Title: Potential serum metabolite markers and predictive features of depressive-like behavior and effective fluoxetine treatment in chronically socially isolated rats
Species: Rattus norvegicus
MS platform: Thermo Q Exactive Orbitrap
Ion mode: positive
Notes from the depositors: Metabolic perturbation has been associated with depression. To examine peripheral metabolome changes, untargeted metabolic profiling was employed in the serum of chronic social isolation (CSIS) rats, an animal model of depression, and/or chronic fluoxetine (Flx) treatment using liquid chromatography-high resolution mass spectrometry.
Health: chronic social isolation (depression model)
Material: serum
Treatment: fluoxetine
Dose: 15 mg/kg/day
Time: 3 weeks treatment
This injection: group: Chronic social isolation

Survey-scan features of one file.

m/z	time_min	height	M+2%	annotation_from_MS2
83.0602	0.17	5.0e7	-
83.0602	0.71	5.7e7	-
429.3720	0.88	6.3e6	-	C29H49O2+
369.3507	0.88	5.1e6	-	C27H45+
680.4781	0.88	4.4e6	-	C42H67NO4P+
235.0894	0.93	1.6e7	-	C12H15N2OS+
338.3407	0.93	3.5e6	-
303.2309	0.93	2.1e6	-
254.0934	0.99	1.1e7	-	C13H17ClNO2+
237.1049	0.99	6.8e6	6	C12H17N2OS+
256.0904	0.99	3.6e6	-
183.1011	0.99	3.4e6	-
228.1952	0.99	3.1e6	-
240.0779	0.99	3.0e6	-
83.0602	1.04	1.2e8	-
239.1481	1.04	5.0e6	-
195.1222	1.04	3.9e6	-
300.2006	1.04	2.9e6	-
99.0802	1.04	2.5e6	-
114.0910	1.04	2.1e6	-	C6H12NO+
130.0648	1.04	1.9e6	-
179.1173	1.04	1.8e6	-	C10H15N2O+
61.0397	1.04	1.7e6	-
210.1484	1.10	2.6e6	-	C12H20NO2+
152.1066	1.16	1.3e7	-	C9H14NO+
202.0858	1.33	2.7e6	-
240.0780	1.38	6.5e6	30	C12H15ClNO2+
210.1120	1.38	6.5e6	-	C11H16NO3+
123.0550	1.38	6.5e6	-
268.1535	1.38	3.6e6	-	C14H22NO4+
240.1045	1.38	2.3e6	-
239.1482	1.49	2.5e6	-
123.0550	1.54	3.4e7	-	Nicotinamide, C6H6N2O [M+H]+
180.0650	1.54	2.2e7	-	Hippuric acid, C9H9NO3 [M+H]+
118.0648	1.54	2.1e7	-
100.0754	1.54	4.3e6	-
124.0390	1.54	4.0e6	-
84.0635	1.54	3.0e6	-
300.2005	1.54	2.4e6	-
426.3204	1.59	6.3e6	-
130.0649	1.59	3.0e6	34
206.1383	1.59	2.5e6	-	Dexpanthenol, C9H19NO4 [M+H]+
162.0545	1.65	5.3e6	-
240.0778	1.70	2.1e6	-
239.1382	1.70	1.7e6	-
220.1173	1.75	2.2e7	-	pantothenic acid, C9H17NO5 [M+H]+
121.0393	1.75	2.8e6	-	C6H5N2O+
139.0498	1.75	1.8e6	-	C6H7N2O2+
153.0655	1.81	1.4e8	-
177.0654	1.81	7.0e7	-
154.0494	1.81	2.8e7	-	C7H8NO3+
386.1351	1.81	1.2e7	29
108.0441	1.81	4.0e6	-	C6H6NO+
83.0602	1.86	8.3e7	-
456.1667	1.92	3.6e6	-
130.0647	1.92	3.5e6	-
100.0754	1.92	2.2e6	-
162.0544	1.97	4.4e6	-
185.1280	2.03	7.9e6	-	C9H17N2O2+
126.0910	2.03	2.4e6	-	C7H12NO+
408.2035	2.03	2.1e6	29
224.0832	2.13	2.4e8	32	C12H15ClNO+
83.0602	2.13	9.3e7	-
151.0611	2.13	4.9e6	-	C6H7N4O+
374.1365	2.13	3.3e6	-
298.0957	2.13	2.1e6	-	5'-methylthioadenosine, C11H15N5O3S [M+H]+
207.0567	2.19	6.1e7	32	C12H12ClO+
166.0414	2.19	2.6e7	32	C9H9ClN+
125.0150	2.19	2.4e7	30	C7H6Cl+
179.0617	2.19	1.6e7	31	C11H12Cl+
81.0446	2.19	6.6e6	-
206.0726	2.19	3.3e6	31
163.0305	2.19	2.0e6	30	C10H8Cl+
189.0461	2.19	1.7e6	35	C12H10Cl+
254.0934	2.30	4.2e6	27
83.0602	2.35	9.0e7	-
81.0446	2.35	6.6e6	-
267.1154	2.41	2.5e6	5
104.1067	2.41	2.3e6	-
150.0581	2.68	1.6e7	4	C5H12NO2S+
86.0598	2.68	6.6e6	-
147.0761	2.74	2.5e6	-
170.0808	2.79	8.4e6	-
139.0499	2.79	6.2e6	-
83.0603	2.85	6.6e7	-
184.0600	2.85	3.8e6	-
148.0753	2.90	2.1e6	-	C9H10NO+
83.0602	2.96	9.1e7	-
81.0446	2.96	5.9e6	-
454.2089	2.96	2.3e6	29
217.1176	2.96	2.2e6	-
162.0547	2.96	2.1e6	58
130.0495	2.96	1.9e6	-
162.0579	3.01	2.6e7	5
166.0650	3.01	4.9e6	-
152.0258	3.17	5.2e6	37
721.2090	3.17	3.1e6	67
238.0791	3.17	2.8e6	-
304.2989	3.17	2.7e6	-	C21H38N [M]+
151.0305	3.17	2.4e6	29	C9H8Cl+
239.0892	3.17	2.1e6	-
115.0538	3.17	1.9e6	-
238.0988	3.23	2.1e9	32	Ketamine, C13H16ClNO [M+H]+
207.0567	3.23	7.8e7	31	C12H12ClO+
125.0150	3.23	7.5e7	31	C7H6Cl+
166.0414	3.23	6.1e7	32	C9H9ClN+
179.0618	3.23	3.1e7	32	C11H12Cl+
220.0882	3.23	2.9e7	30	C13H15ClN+
163.0304	3.23	6.0e6	30	C10H8Cl+
189.0461	3.23	4.4e6	32	C12H10Cl+
165.0098	3.23	3.9e6	35
165.0461	3.23	3.4e6	-
128.0617	3.23	3.2e6	7
60.0229	3.23	2.0e6	-
115.0534	3.23	1.8e6	-
129.0695	3.23	1.7e6	-
238.0888	3.28	1.2e7	36
239.0968	3.28	1.2e7	-
241.0933	3.28	4.4e6	-
102.0657	3.39	7.4e6	-
298.3457	3.44	4.3e6	-	C20H44N+
61.0401	3.49	9.7e6	23
61.0415	3.49	4.0e6	-
100.0754	3.49	3.0e6	17
61.0397	3.55	6.1e8	-
121.0717	3.55	2.1e7	-	C2H9N4O2+
62.0430	3.55	8.9e6	-
62.0367	3.55	6.4e6	-
102.0660	3.60	8.5e7	-
224.0831	3.60	7.2e7	33	C12H15ClNO+
121.0281	3.65	2.7e6	-
258.2782	3.76	2.3e6	-
83.0602	3.87	7.5e7	-
148.0423	3.87	5.0e6	5	C5H10NO2S+
477.1892	3.87	4.1e6	40
95.0602	3.87	2.1e6	-
221.1103	3.93	2.3e9	4	Xylazine, C12H16N2S [M+H]+
504.2083	3.93	2.1e7	7
222.1086	3.93	1.3e7	-
441.2129	3.93	6.2e6	9
164.0524	3.93	3.0e6	-	C9H10NS+
221.1193	3.98	3.8e6	-
133.0605	3.98	3.1e6	-
81.0446	4.03	5.5e6	-	C4H5N2+
238.0989	4.14	1.1e9	32	Ketamine, C13H16ClNO [M+H]+
125.0151	4.14	4.2e7	30	C7H6Cl+
207.0568	4.14	4.1e7	31	C12H12ClO+
166.0415	4.14	3.7e7	32	C9H9ClN+
179.0619	4.14	1.6e7	33	C11H12Cl+
220.0884	4.14	1.5e7	-	C13H15ClN+
239.0968	4.14	5.0e6	-
222.0855	4.14	4.4e6	-
163.0305	4.14	3.1e6	31	C10H8Cl+
152.0258	4.14	2.7e6	-
165.0099	4.14	2.5e6	38
189.0462	4.14	2.5e6	32	C12H10Cl+
165.0463	4.14	2.0e6	-
128.0618	4.14	1.8e6	-
100.0755	4.25	3.0e6	-
83.0602	4.30	9.0e7	-
302.3043	4.30	6.3e6	-
346.3303	4.30	2.1e6	-
81.0446	4.36	6.9e6	-
253.0997	4.36	5.6e6	5	C12H17N2O2S+
148.0423	4.36	2.5e6	-	C5H10NO2S+
318.2993	4.42	1.1e7	2
188.2005	4.42	2.4e6	-	C11H26NO+
274.2733	4.47	2.2e7	2	C16H36NO2+
102.0660	4.53	2.8e6	-	C3H8N3O+
61.0398	4.58	1.0e7	-
81.0446	4.58	6.3e6	-
84.0635	4.58	3.7e6	-
290.2680	4.58	2.2e6	-
329.1091	4.58	1.7e6	9
246.2420	4.64	2.5e6	-	C14H32NO2+
134.0598	4.69	2.8e7	-	C8H8NO+
237.1051	4.69	1.5e7	1
139.0499	4.80	1.7e7	-	Urocanic acid, C6H6N2O2 [M+H]+
240.1141	4.86	8.8e6	33
61.0398	4.91	8.0e6	-
218.2110	4.91	2.0e6	-
136.0615	4.97	3.9e6	-
144.1380	4.97	1.9e6	-
334.2366	5.02	2.1e6	3	C20H32NO3+
296.1250	5.08	1.3e7	1
204.1379	5.08	1.8e6	-	C13H18NO+
189.0866	5.24	4.7e6	1
148.0424	5.30	3.8e6	5	C5H10NO2S+
130.0497	5.30	2.6e6	-
377.1445	5.30	2.1e6	2	C17H21N4O6+
113.0344	5.52	1.8e6	-
448.3409	5.63	1.8e6	-	C27H46NO4+
242.0111	5.68	3.4e6	4	C9H8NO5S+
428.3727	5.74	5.5e6	4
426.3567	5.79	1.6e7	-	CAR 18:1, C25H47NO4 [M+H]+
61.0398	5.79	4.5e6	-
182.1536	5.79	2.8e6	-	C11H20NO+
328.1381	5.85	9.5e6	2	C15H22NO7+
424.3410	5.85	8.7e6	-	C25H46NO4+
191.0770	5.85	1.8e6	-
400.3412	5.90	2.0e7	3	C23H46NO4+
398.3254	5.90	3.9e6	-	C23H44NO4+
83.0602	6.01	1.0e8	-
253.0999	6.01	5.2e7	5	C12H17N2O2S+
81.0447	6.01	7.2e6	-
100.0755	6.01	3.7e6	-
370.2941	6.01	3.6e6	-	C21H40NO4+
95.0602	6.01	3.2e6	-	C5H7N2+
372.3098	6.07	7.3e6	2	CAR 14:0, C21H41NO4 [M+H]+
219.0971	6.07	3.6e6	-	C8H15N2O5+
190.0494	6.07	2.9e6	-
219.1738	6.07	1.9e6	-
368.2784	6.07	1.8e6	-	C21H38NO4+
271.0916	6.07	1.7e6	-	C11H15N2O6+
294.1540	6.12	4.1e7	2
61.0398	6.12	5.8e6	-
301.1709	6.12	2.4e6	-
276.1434	6.12	1.7e6	-	C12H22NO6+
81.0447	6.18	5.9e6	-
344.2785	6.18	3.2e6	-
252.0780	6.29	9.3e6	33	C13H15ClNO2+
83.0603	6.34	8.7e7	-
209.0723	6.45	5.2e6	32	C12H14ClO+
226.0987	6.45	3.8e6	34
100.0755	6.45	3.7e6	-
254.0935	6.51	9.2e6	-	C13H17ClNO2+
256.0905	6.51	2.9e6	-
533.3241	6.51	2.8e6	-
104.1068	6.56	2.3e6	-
166.0720	6.62	3.5e7	-
240.0779	6.67	1.9e7	31	C12H15ClNO2+
132.1016	6.67	6.8e6	-	C6H14NO2+
288.2159	6.67	2.3e6	-
166.0858	6.67	1.7e6	-
156.1380	6.73	1.2e7	-
300.2888	6.73	1.1e7	-
61.0398	6.73	7.0e6	-
282.2783	6.73	5.7e6	-	C18H36NO+
218.1130	6.73	1.9e6	-	Acetylcitrulline, C8H15N3O4 [M+H]+
84.0635	6.78	6.6e6	-
752.5565	6.89	2.7e6	-
302.3044	6.89	2.5e6	-
750.5410	6.89	2.3e6	-
61.0398	6.95	6.0e6	-
280.1383	7.01	8.5e6	2	C11H22NO7+
260.1850	7.01	3.8e6	-
768.5514	7.01	2.0e6	-
294.1690	7.18	2.8e6	-	C16H24NO4+
246.1694	7.23	5.4e7	1
142.1224	7.23	1.3e7	-	C8H16NO+
61.0398	7.23	6.5e6	-
116.1068	7.29	2.5e7	-	C6H14NO+
312.1102	7.29	4.0e6	4	C11H22NO7S+
266.1379	7.29	2.0e6	-	C14H20NO4+
81.0447	7.34	5.6e6	-
280.1535	7.34	4.4e6	-	C15H22NO4+
244.1537	7.34	2.2e6	-	CAR 5:1, C12H22NO4 [M]+
60.0446	7.34	2.0e6	-
267.1444	7.40	3.7e6	-
104.1068	7.40	3.0e6	-	C5H14NO+
83.0602	7.45	1.6e8	-
232.1538	7.51	1.5e8	1	C11H22NO4+
83.0602	7.56	1.8e8	-
356.2420	7.56	2.0e6	-	CAR 12:2;O, C19H33NO5 [M+H]+
112.0503	7.62	4.4e6	-
173.0917	7.62	3.7e6	-
102.0912	7.62	3.6e6	-
319.1642	7.62	3.1e6	-
258.1077	7.62	2.4e6	-
158.1537	7.67	1.3e7	-	C9H20NO+
86.0962	7.67	6.7e6	-	C5H12N+
202.1071	7.72	7.0e6	-	C9H16NO4+
132.1016	7.78	7.7e6	-	C6H14NO2+
61.0398	7.78	5.5e6	-
120.0805	7.78	2.1e6	-
204.0862	7.78	1.8e6	-
100.0755	7.83	7.1e6	-
226.0815	7.83	5.3e6	-	C9H12N3O4+
112.0503	7.83	2.6e6	-
367.1488	7.83	1.7e6	-
83.0602	7.89	2.0e8	-
464.3123	7.89	1.6e7	-	C23H47NO6P+
438.2965	7.89	9.9e6	-
84.0635	7.89	9.3e6	-
81.0446	7.89	7.4e6	-
466.3282	7.89	7.1e6	-
160.1327	7.89	4.6e6	-	C8H18NO2+
218.1383	7.94	4.4e8	1
153.0404	7.94	3.4e6	-
160.1329	8.00	3.4e7	-	C8H18NO2+
502.2915	8.00	1.2e7	-
229.1540	8.00	3.0e6	-	C11H21N2O3+
343.2944	8.00	2.1e6	-	Lauramidopropyl betaine, C19H38N2O3 [M+H]+
83.0602	8.05	1.8e8	-
482.3232	8.05	2.3e7	4
454.2920	8.05	2.0e7	4	LPE 16:0, C21H44NO7P [M+H]+
207.1125	8.05	2.0e7	-	C11H15N2O2+
478.2920	8.05	1.9e7	-
480.3078	8.05	9.7e6	-
132.1016	8.05	9.4e6	-	C6H14NO2+
166.0859	8.05	3.2e6	-	Phenylalanine, C9H11NO2 [M+H]+
95.0602	8.05	2.7e6	-	C5H7N2+
468.3075	8.05	2.0e6	-	LPE 17:0, C22H46NO7P [M+H]+
173.1281	8.11	4.4e7	-	C8H17N2O2+
338.0860	8.11	4.8e6	-
180.1451	8.11	2.8e6	-
83.0602	8.16	1.5e8	-
72.0807	8.16	2.2e7	-
167.0924	8.16	2.0e7	-	C7H11N4O+
830.5670	8.16	1.4e7	-
202.1797	8.16	6.3e6	-	4-Hydroxy-1-(2-hydroxyethyl)-2,2,6,6-tetramethylpiperidine, C11H23NO2 [M+H]+
466.3280	8.16	1.9e6	-
810.5993	8.22	1.3e8	15	C46H85NO8P+
808.5831	8.22	5.6e7	-
806.5680	8.22	4.0e7	-	C46H81NO8P+
834.5984	8.22	3.0e7	-	C48H85NO8P+
836.6123	8.22	1.5e7	24
832.5810	8.22	8.2e6	-
824.6130	8.22	2.9e6	-
766.5724	8.22	2.5e6	-
782.5684	8.28	1.2e8	-
796.5830	8.28	7.5e6	17	C45H83NO8P+
794.6035	8.28	3.3e6	-
780.5524	8.28	2.1e6	-
786.5990	8.34	1.1e8	15	PC 36:2, C44H84NO8P [M+H]+
784.5816	8.34	5.4e7	-
756.5519	8.34	4.8e6	-
768.5879	8.34	3.2e6	-
800.6138	8.34	2.2e6	-
758.5680	8.39	1.8e8	30	PC 34:2, C42H80NO8P [M+H]+
76.0756	8.39	1.5e7	-
151.1437	8.39	8.6e6	-	C6H19N2O2+
772.5827	8.39	5.9e6	25
744.5519	8.39	5.2e6	-
746.5657	8.39	2.2e6	-
730.5361	8.39	2.2e6	-
166.0830	8.39	1.9e6	-
166.0859	8.44	4.5e8	-	Phenylalanine, C9H11NO2 [M+H]+
120.0805	8.44	4.3e8	-	C8H10N+
176.1130	8.44	6.0e7	-
129.1043	8.44	5.2e7	-
118.0649	8.44	2.6e7	-
144.0804	8.44	2.0e7	-	C10H10N+
734.5671	8.44	1.9e7	10
175.1097	8.44	4.7e6	-
104.1094	8.44	4.1e6	-
732.5519	8.44	3.8e6	-
149.0593	8.44	3.8e6	-	C9H9O2+
746.6030	8.44	3.2e6	-
546.2814	8.44	2.7e6	-
861.6663	8.44	2.0e6	-
104.1114	8.44	1.9e6	-
720.5512	8.44	1.8e6	-
105.1101	8.50	4.0e7	-
104.1104	8.50	4.8e6	-
60.0809	8.50	3.2e6	-
106.1109	8.50	2.0e6	-
104.1016	8.50	2.0e6	-
720.5877	8.50	1.9e6	-
204.1228	8.55	3.0e8	1	Acetylcarnitine, C9H17NO4 [M+H]+
86.0961	8.55	1.5e7	-	C5H12N+
159.1125	8.61	9.4e6	-	C7H15N2O2+
209.0915	8.61	8.6e6	-	Kynurenine, C10H12N2O3 [M+H]+
132.1058	8.61	4.0e6	-
132.1017	8.66	8.4e8	-
114.0660	8.66	4.6e8	-
86.0962	8.66	1.2e8	-	C5H12N+
139.1187	8.66	5.5e7	-
133.0987	8.66	3.1e6	-
138.1153	8.66	2.2e6	-
130.0972	8.66	1.7e6	-
341.1559	8.71	6.1e7	-
115.0629	8.71	5.1e6	-
143.1176	8.71	2.0e6	-	C7H15N2O+
112.0504	8.77	4.2e8	-
455.1875	8.77	1.5e8	-	C18H27N6O8+
83.0602	8.77	1.4e8	-
228.0973	8.77	8.0e7	-	Deoxycytidine, C9H13N3O4 [M+H]+
238.0986	8.77	1.4e7	26	Ketamine, C13H16ClNO [M+H]+
61.0398	8.77	2.7e6	-
807.6343	8.77	2.0e6	-
805.6195	8.77	1.9e6	-
813.6815	8.82	2.4e7	25	SM 42:2;O2, C47H93N2O6P [M+H]+
811.6659	8.82	1.3e7	-
92.1100	8.82	1.2e7	-
87.0996	8.82	7.3e6	-
147.1205	8.82	3.5e6	-
148.0964	8.82	2.5e6	-
799.6657	8.82	2.0e6	-	C46H91N2O6P [M+H]+
809.6500	8.82	1.8e6	-
785.6505	8.88	2.9e6	-
787.6656	8.88	2.9e6	11
801.6816	8.88	1.8e6	14
703.5732	8.93	7.6e7	9
701.5570	8.93	8.3e6	-	SM 34:2;O2, C39H77N2O6P [M+H]+
731.6038	8.93	3.0e6	11	C41H84N2O6P+
262.1640	8.93	2.9e6	-
203.1385	8.93	2.6e6	-
188.0702	8.99	4.5e8	-
205.0967	8.99	4.1e8	-
